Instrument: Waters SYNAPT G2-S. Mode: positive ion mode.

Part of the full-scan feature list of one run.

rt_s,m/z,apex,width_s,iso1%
527,235.171,4.1e2,2,-
527,174.128,3.1e2,2,-
527,221.154,2.6e2,5,-
527,279.101,2.6e2,1,-
527,505.101,2.5e2,1,-
527,220.182,2.6e2,1,-
527,91.055,2.5e2,2,-
528,121.029,2.4e2,1,-
528,519.137,2.8e2,1,-
528,180.110,2.7e2,1,-
528,429.088,2.5e2,3,-
529,205.160,2.7e2,1,-
529,355.069,3.7e2,4,-
529,282.050,2.4e2,1,-
530,159.117,3.6e2,1,-
530,355.073,2.7e2,1,-
530,519.137,3.3e2,1,-
530,163.077,3.0e2,1,-
530,179.065,3.0e2,1,-
530,125.061,2.7e2,1,-
530,251.120,2.6e2,1,-
530,235.169,2.9e2,1,-
530,91.055,2.9e2,1,-
531,133.064,3.4e2,1,-
531,105.070,3.4e2,1,-
531,266.152,2.5e2,2,-
531,221.153,2.6e2,1,-
532,179.064,3.8e2,1,-
532,355.069,3.5e2,1,-
532,199.180,2.9e2,2,-
532,356.068,2.4e2,3,-
532,136.022,3.3e2,1,-
533,104.051,2.7e2,1,-
533,163.074,2.8e2,1,-
533,187.127,2.6e2,2,-
533,203.180,2.7e2,2,-
533,89.071,2.4e2,1,-
534,221.154,2.9e2,1,-
534,163.074,2.8e2,1,-
534,187.125,2.6e2,4,-
